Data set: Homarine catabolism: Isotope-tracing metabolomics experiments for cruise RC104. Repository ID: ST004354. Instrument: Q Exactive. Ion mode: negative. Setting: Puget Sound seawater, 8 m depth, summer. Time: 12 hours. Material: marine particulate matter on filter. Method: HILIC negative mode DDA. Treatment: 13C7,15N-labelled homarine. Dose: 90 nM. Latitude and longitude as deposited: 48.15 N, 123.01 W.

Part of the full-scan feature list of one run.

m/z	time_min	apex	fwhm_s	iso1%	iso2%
183.0669	16.21	1.4e4	8	-	-
169.0511	16.21	1.4e4	19	-	-
204.0883	16.21	1.3e4	34	-	-
424.8017	16.21	1.3e4	9	-	-
117.0446	16.21	1.3e4	26	-	-
66.0085	16.25	6.4e4	14	-	-
94.0398	16.25	1.7e4	29	-	-
76.0027	16.25	1.6e4	41	-	-
262.8871	16.25	1.6e4	14	-	-
128.0342	16.25	1.5e4	13	-	-
176.0821	16.25	1.3e4	38	-	-
161.0824	16.27	2.2e4	17	-	-
94.0034	16.30	2.1e4	42	-	-
162.0776	16.30	1.6e4	60	-	-
184.0622	16.30	1.6e4	17	-	-
118.0035	16.30	1.4e4	44	-	-
196.0623	16.30	1.4e4	12	-	-
61.0019	16.32	2.0e4	50	-	-
174.9403	16.32	1.7e4	29	-	-
283.8798	16.32	1.4e4	29	-	-
252.8922	16.36	3.0e4	12	-	-
90.9323	16.36	1.5e4	58	-	-
150.9370	16.38	1.6e4	26	-	-
133.9840	16.38	1.5e4	30	-	-
61.0140	16.38	1.4e4	31	-	-
330.8588	16.38	1.3e4	31	-	-
172.9163	16.40	3.9e4	34	-	-
112.9980	16.40	1.6e4	22	-	-
61.1148	16.42	8.0e4	22	-	-
211.2805	16.42	4.4e4	21	-	-
212.8730	16.42	4.2e4	43	-	-
61.0163	16.42	2.2e4	18	-	-
212.0169	16.45	3.5e4	30	-	-
290.8662	16.45	1.9e4	27	-	-
380.8529	16.45	1.7e4	56	-	-
335.8514	16.47	1.4e4	8	-	-
61.0359	16.49	3.2e4	19	-	-
286.8885	16.49	1.4e4	47	-	-
324.8541	16.53	2.8e4	14	-	-
362.8550	16.53	1.5e4	23	-	-
